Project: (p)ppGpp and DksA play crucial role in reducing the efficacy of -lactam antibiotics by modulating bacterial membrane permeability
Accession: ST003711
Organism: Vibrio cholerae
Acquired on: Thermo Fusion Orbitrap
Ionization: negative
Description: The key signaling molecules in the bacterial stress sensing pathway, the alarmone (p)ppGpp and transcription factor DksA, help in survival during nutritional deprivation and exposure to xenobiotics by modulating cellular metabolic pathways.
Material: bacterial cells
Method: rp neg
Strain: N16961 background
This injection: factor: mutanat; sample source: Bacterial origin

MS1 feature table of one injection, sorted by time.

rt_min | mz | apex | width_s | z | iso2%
2.77 | 199.8994 | 8.5e3 | 83 | - | -
2.77 | 147.0661 | 3.7e3 | 9 | - | -
2.77 | 274.8590 | 3.3e3 | 18 | - | -
2.80 | 195.9679 | 8.9e3 | 88 | - | -
2.80 | 189.8706 | 8.8e3 | 99 | - | -
2.80 | 324.8810 | 8.2e3 | 76 | - | -
2.80 | 203.0228 | 7.9e3 | 9 | - | -
2.80 | 269.8452 | 7.5e3 | 131 | - | -
2.80 | 200.0564 | 5.0e3 | 12 | - | -
2.80 | 118.9322 | 3.8e3 | 57 | - | -
2.80 | 183.9131 | 2.8e3 | 9 | - | -
2.83 | 257.9137 | 3.2e4 | 145 | - | -
2.83 | 275.8799 | 2.4e4 | 179 | - | -
2.83 | 164.9474 | 1.4e4 | 78 | - | -
2.83 | 102.9486 | 9.6e3 | 230 | - | -
2.83 | 297.0859 | 9.3e3 | 9 | - | -
2.83 | 289.8857 | 7.2e3 | 134 | - | -
2.83 | 375.8437 | 5.6e3 | 87 | - | -
2.83 | 677.0911 | 5.1e3 | 19 | - | -
2.83 | 360.0717 | 4.8e3 | 16 | - | -
2.83 | 186.9339 | 4.2e3 | 25 | - | -
2.83 | 263.9556 | 3.9e3 | 81 | - | -
2.83 | 365.8494 | 3.8e3 | 64 | - | -
2.83 | 185.1183 | 3.4e3 | 14 | - | -
2.83 | 171.0063 | 3.1e3 | 23 | - | -
2.83 | 387.1147 | 3.1e3 | 18 | - | -
2.85 | 233.9309 | 3.5e4 | 126 | - | -
2.85 | 321.0495 | 3.5e4 | 18 | 1 | -
2.85 | 236.9296 | 2.4e4 | 126 | - | -
2.85 | 634.1304 | 8.6e3 | 19 | - | -
2.85 | 291.8838 | 4.2e3 | 39 | - | -
2.85 | 355.9951 | 4.2e3 | 14 | - | -
2.85 | 94.9248 | 3.9e3 | 44 | - | -
2.85 | 187.8888 | 3.0e3 | 18 | - | -
2.85 | 254.9170 | 2.8e3 | 19 | - | -
2.88 | 353.8962 | 1.6e4 | 101 | - | -
2.88 | 150.9827 | 1.5e4 | 97 | - | -
2.88 | 279.0601 | 1.2e4 | 12 | - | -
2.88 | 91.0142 | 1.1e4 | 14 | - | -
2.88 | 237.9078 | 7.7e3 | 44 | - | -
2.88 | 325.0656 | 7.6e3 | 14 | - | -
2.88 | 239.0674 | 6.3e3 | 11 | - | -
2.88 | 584.1044 | 5.2e3 | 25 | - | -
2.88 | 218.8763 | 4.4e3 | 19 | - | -
2.88 | 350.0761 | 3.6e3 | 14 | - | -
2.91 | 91.0115 | 1.0e4 | 30 | - | -
2.91 | 223.8396 | 8.2e3 | 126 | - | -
2.91 | 342.0558 | 5.4e3 | 9 | - | -
2.91 | 369.8440 | 4.1e3 | 64 | - | -
2.94 | 161.0454 | 1.6e4 | 21 | - | -
2.94 | 203.9366 | 1.0e4 | 90 | - | -
2.94 | 446.9061 | 4.9e3 | 41 | - | -
2.94 | 161.8756 | 4.1e3 | 11 | - | -
2.94 | 188.8613 | 3.4e3 | 44 | - | -
2.94 | 165.8439 | 3.4e3 | 11 | - | -
2.94 | 359.8711 | 3.0e3 | 16 | - | -
2.97 | 162.9823 | 2.1e4 | 9 | - | -
2.97 | 118.9924 | 1.3e4 | 12 | - | -
2.97 | 90.9951 | 9.5e3 | 19 | - | -
2.97 | 76.0119 | 6.1e3 | 129 | - | -
2.97 | 179.9811 | 5.2e3 | 92 | - | -
2.97 | 159.8867 | 3.3e3 | 16 | - | -
3.00 | 103.0399 | 2.4e4 | 16 | - | -
3.00 | 365.8839 | 8.2e3 | 46 | - | -
3.00 | 311.8751 | 5.7e3 | 11 | - | -
3.00 | 205.0354 | 4.1e3 | 11 | - | -
3.00 | 179.0349 | 3.3e3 | 21 | - | -
3.03 | 134.0471 | 3.0e4 | 12 | - | -
3.03 | 194.9243 | 1.8e4 | 101 | - | -
3.03 | 252.9968 | 1.6e4 | 11 | - | -
3.03 | 261.8925 | 1.5e4 | 9 | - | -
3.03 | 215.8869 | 1.3e4 | 11 | - | -
3.03 | 251.8637 | 1.1e4 | 9 | - | -
3.03 | 253.8607 | 1.0e4 | 12 | - | -
3.03 | 281.9501 | 9.4e3 | 9 | - | -
3.03 | 323.9004 | 9.3e3 | 69 | - | -
3.03 | 263.8896 | 7.7e3 | 11 | - | -
3.03 | 217.8840 | 6.9e3 | 7 | - | -
3.03 | 225.9158 | 5.1e3 | 9 | - | -
3.03 | 146.0457 | 4.3e3 | 53 | - | -
3.03 | 671.1682 | 4.3e3 | 19 | - | -
3.03 | 191.9312 | 3.7e3 | 18 | - | -
3.03 | 232.9446 | 3.2e3 | 16 | - | -
3.06 | 375.8781 | 1.7e4 | 97 | - | -
3.06 | 655.1092 | 1.3e4 | 21 | - | -
3.06 | 664.0566 | 1.1e4 | 23 | - | -
3.06 | 220.1469 | 7.6e3 | 158 | - | -
3.06 | 268.0441 | 6.7e3 | 9 | - | -
3.06 | 235.9088 | 4.7e3 | 14 | - | -
3.06 | 732.0438 | 4.7e3 | 19 | - | -
3.06 | 330.8994 | 3.9e3 | 78 | - | -
3.06 | 162.0421 | 3.7e3 | 9 | - | -
3.06 | 635.1226 | 3.3e3 | 11 | - | -
3.09 | 228.0515 | 1.4e4 | 12 | - | -
3.09 | 357.8730 | 4.2e3 | 138 | - | -
3.09 | 277.0118 | 3.3e3 | 21 | - | -
3.12 | 263.8558 | 4.6e3 | 108 | - | -
3.12 | 171.1026 | 4.1e3 | 108 | - | -
3.12 | 324.9427 | 4.0e3 | 64 | - | -
3.12 | 257.9549 | 3.4e3 | 16 | - | -
3.12 | 274.1046 | 3.1e3 | 11 | - | -
3.15 | 670.1649 | 1.7e4 | 25 | - | -
3.15 | 209.9491 | 1.4e4 | 173 | - | -
3.15 | 237.9304 | 1.1e4 | 104 | - | -
3.15 | 218.0493 | 4.7e3 | 9 | - | -
3.15 | 374.9065 | 4.1e3 | 11 | - | -
3.15 | 124.8944 | 3.7e3 | 27 | - | -
3.15 | 177.8446 | 3.2e3 | 12 | - | -
3.15 | 296.9477 | 3.2e3 | 16 | - | -
3.15 | 244.8847 | 2.9e3 | 9 | - | -
3.18 | 424.8183 | 1.0e4 | 48 | - | -
3.18 | 99.0450 | 6.6e3 | 147 | - | -
3.18 | 117.9357 | 4.6e3 | 65 | - | -
3.21 | 303.9137 | 3.1e4 | 126 | 1 | -
3.21 | 142.9961 | 1.1e4 | 74 | - | -
3.21 | 337.0446 | 7.1e3 | 11 | - | -
3.21 | 213.8732 | 5.8e3 | 80 | - | -
3.21 | 393.8499 | 4.4e3 | 35 | - | -
3.21 | 90.7736 | 4.3e3 | 34 | - | -
3.21 | 410.8125 | 3.4e3 | 28 | - | -
3.21 | 475.8377 | 2.4e3 | 12 | - | -
3.24 | 371.9012 | 2.7e4 | 173 | - | -
3.24 | 439.8887 | 8.4e3 | 90 | - | -
3.24 | 437.8487 | 4.7e3 | 51 | - | -
3.24 | 311.9439 | 3.4e3 | 16 | - | -
3.24 | 257.9187 | 3.0e3 | 16 | - | -
3.24 | 269.9066 | 3.0e3 | 9 | - | -
3.24 | 204.9246 | 2.9e3 | 37 | - | -
3.24 | 139.0399 | 2.4e3 | 11 | - | -
3.27 | 91.0145 | 9.6e3 | 18 | - | -
3.27 | 98.0245 | 8.2e3 | 299 | - | -
3.27 | 488.8288 | 7.9e3 | 37 | - | -
3.27 | 213.1245 | 5.7e3 | 7 | - | -
3.27 | 307.8959 | 5.7e3 | 204 | - | -
3.27 | 283.9134 | 5.3e3 | 88 | - | -
3.27 | 246.9654 | 3.9e3 | 30 | - | -
3.27 | 244.9856 | 3.7e3 | 73 | - | -
3.27 | 85.0293 | 3.4e3 | 14 | - | -
3.27 | 360.8575 | 3.3e3 | 23 | - | -
3.27 | 161.8756 | 3.0e3 | 7 | - | -
3.30 | 207.9187 | 1.9e4 | 294 | - | -
3.30 | 91.2349 | 5.8e3 | 12 | - | -
3.30 | 207.9761 | 5.1e3 | 87 | - | -
3.30 | 437.8314 | 4.0e3 | 46 | - | -
3.30 | 190.8883 | 3.6e3 | 55 | - | -
3.30 | 385.8677 | 3.6e3 | 58 | - | -
3.30 | 343.9063 | 3.4e3 | 16 | - | -
3.30 | 520.9104 | 3.2e3 | 16 | - | -
3.30 | 303.8962 | 2.9e3 | 19 | - | -
3.33 | 267.8481 | 3.6e4 | 175 | - | -
3.33 | 209.8338 | 2.4e4 | 97 | - | -
3.33 | 335.8912 | 2.3e4 | 252 | - | -
3.33 | 90.9926 | 1.5e4 | 67 | - | -
3.33 | 420.8414 | 1.4e4 | 97 | - | -
3.33 | 129.9362 | 1.1e4 | 122 | - | -
3.33 | 275.9063 | 1.0e4 | 41 | - | -
3.33 | 403.8787 | 5.4e3 | 122 | - | -
3.33 | 246.8646 | 5.2e3 | 41 | - | -
3.33 | 220.8453 | 4.4e3 | 90 | - | -
3.33 | 363.8932 | 4.0e3 | 23 | - | -
3.33 | 106.9435 | 3.1e3 | 30 | - | -
3.33 | 125.0355 | 2.6e3 | 14 | - | -
3.36 | 388.8914 | 7.5e3 | 129 | - | -
3.36 | 492.8057 | 5.5e3 | 120 | - | -
3.36 | 100.0038 | 5.0e3 | 218 | - | -
3.36 | 365.8890 | 4.9e3 | 78 | - | -
3.36 | 387.8760 | 4.6e3 | 34 | - | -
3.36 | 384.8624 | 4.2e3 | 46 | - | -
3.36 | 420.8688 | 4.2e3 | 44 | - | -
3.36 | 316.8748 | 3.6e3 | 32 | - | -
3.36 | 257.9191 | 3.4e3 | 9 | - | -
3.36 | 484.8344 | 3.3e3 | 16 | - | -
3.36 | 300.9194 | 3.0e3 | 19 | - | -
3.36 | 150.9163 | 2.8e3 | 16 | - | -
3.36 | 235.9605 | 2.6e3 | 19 | - | -
3.36 | 188.9420 | 2.5e3 | 18 | - | -
3.39 | 101.0242 | 3.1e4 | 18 | - | -
3.39 | 134.0471 | 3.1e4 | 21 | - | -
3.39 | 159.8785 | 5.9e3 | 85 | - | -
3.39 | 292.8701 | 3.9e3 | 71 | - | -
3.41 | 257.0781 | 2.7e4 | 11 | - | -
3.41 | 197.8898 | 1.2e4 | 166 | - | -
3.41 | 149.0242 | 5.5e3 | 83 | - | -
3.41 | 223.9021 | 4.7e3 | 41 | - | -
3.41 | 191.9317 | 4.1e3 | 9 | - | -
3.41 | 165.8438 | 3.6e3 | 27 | - | -
3.44 | 136.8629 | 9.0e3 | 39 | - | -
3.44 | 91.2348 | 5.6e3 | 16 | - | -
3.44 | 146.9315 | 5.6e3 | 83 | - | -
3.44 | 320.8865 | 5.2e3 | 204 | - | -
3.44 | 325.9064 | 3.3e3 | 35 | - | -
3.44 | 121.9044 | 3.1e3 | 12 | - | -
3.47 | 657.1338 | 6.1e3 | 12 | - | -
3.47 | 213.0041 | 6.0e3 | 12 | - | -
3.47 | 114.0195 | 5.4e3 | 90 | - | -
3.47 | 182.9000 | 4.8e3 | 92 | - | -
3.47 | 344.1467 | 4.7e3 | 7 | - | -
3.47 | 186.9340 | 4.6e3 | 21 | - | -
3.47 | 244.8847 | 3.9e3 | 11 | - | -
3.47 | 368.8899 | 3.7e3 | 19 | - | -
